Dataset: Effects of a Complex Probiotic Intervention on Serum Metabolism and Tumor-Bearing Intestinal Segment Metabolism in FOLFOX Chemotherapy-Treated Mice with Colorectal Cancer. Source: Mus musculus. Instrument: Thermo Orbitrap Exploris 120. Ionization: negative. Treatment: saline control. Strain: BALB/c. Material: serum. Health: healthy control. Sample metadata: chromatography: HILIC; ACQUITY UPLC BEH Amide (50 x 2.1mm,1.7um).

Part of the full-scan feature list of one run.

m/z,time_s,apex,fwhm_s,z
187.009,134,5.5e4,6,-
327.217,134,4.7e4,5,-
207.050,134,3.7e4,4,-
311.168,134,2.5e4,10,-
200.060,135,1.6e6,4,1
171.946,135,5.5e4,9,-
189.113,135,4.7e4,3,-
830.588,135,3.8e4,4,-
118.041,135,3.3e4,7,-
306.057,136,1.2e6,4,1
242.077,136,6.1e5,4,1
328.039,136,4.8e5,4,1
253.144,136,1.7e5,4,1
153.030,136,1.0e5,4,-
301.020,136,9.8e4,4,-
344.013,136,9.3e4,4,-
158.118,136,8.7e4,4,-
183.041,136,7.7e4,4,-
610.334,136,5.8e4,3,-
299.076,136,5.7e4,3,-
278.054,136,5.1e4,4,-
316.994,136,4.7e4,3,-
569.363,136,4.0e4,4,-
302.098,136,3.4e4,4,-
269.066,136,2.2e5,3,-
249.185,136,1.6e5,4,1
165.837,136,1.4e5,13,-
225.926,136,1.2e5,18,-
245.092,136,1.0e5,17,-
182.929,136,8.7e4,3,-
261.097,136,4.6e4,7,-
162.839,136,2.4e4,4,-
209.948,137,9.1e5,14,1
190.858,137,1.5e5,13,-
163.840,137,1.5e5,12,-
393.264,137,1.0e5,4,1
192.855,137,9.6e4,15,-
697.355,137,8.6e4,3,-
169.834,137,7.1e4,12,-
168.836,137,5.0e4,13,-
346.140,137,4.9e4,4,-
172.830,137,4.7e4,12,-
567.316,137,3.9e4,3,-
167.834,137,3.8e4,13,-
599.318,137,3.3e4,5,-
399.165,137,2.9e4,9,-
224.803,137,2.8e4,9,-
109.040,138,3.1e5,16,-
556.361,138,1.9e5,3,-
217.877,138,5.3e4,11,-
872.692,138,3.6e4,4,-
222.951,138,3.5e4,26,-
595.287,138,3.1e4,5,-
144.866,138,2.7e4,7,-
141.016,139,1.3e6,7,-
271.191,139,9.9e4,9,-
263.164,139,9.8e4,5,-
243.159,139,2.5e4,3,-
216.981,139,2.0e5,4,-
307.154,139,1.8e5,5,1
841.641,139,6.8e4,2,-
137.024,139,5.3e4,7,-
844.660,139,5.0e4,3,-
194.045,139,3.3e4,4,-
265.180,139,2.9e4,3,-
230.996,140,1.2e6,4,1
252.978,140,5.3e4,4,-
353.929,140,5.1e4,4,-
268.952,140,4.7e4,3,-
357.135,140,4.4e4,5,-
274.104,140,3.5e4,5,-
241.144,140,3.3e4,6,-
315.973,140,3.0e4,3,-
337.956,140,2.5e4,3,-
277.073,141,2.4e5,11,1
276.077,141,5.6e4,10,-
345.137,141,4.7e4,5,-
555.153,141,3.8e4,4,-
410.200,141,3.0e4,3,-
269.175,142,4.9e5,5,1
815.626,142,8.7e4,3,-
267.159,142,7.7e4,5,-
617.272,142,7.4e4,4,-
686.329,142,5.1e4,2,-
223.170,142,5.0e4,6,-
662.330,143,1.1e5,2,1
642.361,143,6.6e4,3,-
186.077,143,3.1e4,6,-
257.175,143,2.7e5,6,1
364.212,143,7.2e4,3,-
640.345,143,3.5e4,2,-
283.077,144,1.1e6,6,1
109.040,144,3.5e5,4,-
638.329,144,8.3e4,3,-
295.154,144,8.0e4,5,-
243.054,144,3.7e4,7,-
158.085,144,3.2e4,7,-
236.991,144,2.8e4,18,-
101.060,144,2.8e4,9,-
188.082,145,5.7e5,5,1
256.059,145,3.9e5,4,1
251.078,145,7.1e4,5,-
614.329,145,5.3e4,3,-
215.032,146,9.7e5,7,1
197.807,146,1.5e5,4,-
525.033,146,1.5e5,4,-
195.810,146,1.0e5,4,-
258.074,146,1.0e5,4,-
386.200,146,5.7e4,3,-
182.929,146,5.6e4,4,-
262.013,146,4.9e4,4,-
222.098,146,4.1e4,4,-
273.091,146,3.6e4,3,-
367.104,146,3.2e4,8,-
175.097,146,2.7e4,3,-
242.051,146,5.2e5,8,-
643.287,146,4.1e5,3,1
285.093,146,1.7e5,4,-
666.289,146,1.4e5,4,-
261.087,146,8.4e4,3,-
309.170,146,6.9e4,4,-
236.078,146,4.8e4,4,-
144.103,146,4.7e4,4,-
265.180,146,3.1e4,4,-
103.035,147,1.1e6,10,-
253.092,147,6.2e5,4,1
130.051,147,5.1e5,3,-
193.071,147,3.5e5,4,-
704.264,147,2.1e5,3,-
701.290,147,2.1e5,2,-
384.184,147,1.5e5,3,-
291.088,147,8.5e4,3,-
206.049,147,5.0e4,3,-
244.896,147,4.1e4,5,-
255.214,147,3.3e4,9,-
240.046,147,2.4e4,18,-
146.958,147,2.4e4,13,-
231.045,147,2.3e4,4,-
296.230,147,2.2e4,7,-
599.319,148,4.5e5,3,-
336.071,148,7.0e4,3,-
229.048,148,6.0e4,4,-
223.170,148,5.4e4,5,-
293.139,148,4.3e4,3,-
188.092,148,4.3e4,4,-
249.097,148,4.1e4,6,-
249.149,148,3.9e4,4,-
270.109,148,3.9e4,3,-
642.289,149,1.2e5,2,-
261.007,149,4.8e4,5,-
595.287,149,1.9e6,3,1
429.082,149,1.5e5,3,-
491.336,149,5.1e4,7,-
237.097,150,4.2e4,4,-
165.837,151,2.3e5,4,-
163.840,151,1.8e5,4,-
382.168,151,1.3e5,3,-
359.150,151,1.1e5,4,-
247.075,151,6.0e4,2,-
544.266,151,3.5e4,6,-
192.958,151,2.9e4,24,-
327.216,152,9.5e5,4,1
701.289,152,7.5e5,3,-
134.894,152,6.8e5,5,-
803.309,152,6.0e5,2,-
181.000,152,4.9e5,4,1
717.263,152,4.3e5,3,-
704.264,152,4.0e5,3,1
112.985,152,3.9e5,11,-
139.026,152,3.8e5,4,-
194.905,152,3.3e5,4,-
106.041,152,3.2e5,8,1
165.005,152,3.1e5,4,-
140.010,152,2.9e5,4,-
132.867,152,2.6e5,4,-
314.064,152,2.5e5,6,1
73.029,152,2.4e5,4,-
197.807,152,2.4e5,3,-
96.020,152,2.2e5,4,-
136.891,152,2.1e5,5,-
720.239,152,2.1e5,3,-
184.012,152,2.0e5,4,-
211.108,152,2.0e5,5,-
134.865,152,1.9e5,16,-
367.038,152,1.9e5,2,-
212.023,152,1.8e5,3,-
195.810,152,1.6e5,4,-
125.900,152,1.6e5,44,-
255.821,152,1.5e5,3,-
248.092,152,1.5e5,4,-
229.064,152,1.5e5,4,-
245.092,152,1.4e5,3,-
693.218,152,1.4e5,3,-
283.067,152,1.4e5,3,-
298.069,152,1.3e5,8,-
88.040,152,1.3e5,5,-
197.092,152,1.3e5,11,-
95.025,152,1.3e5,8,-
257.818,152,1.3e5,4,-
199.804,152,1.3e5,3,-
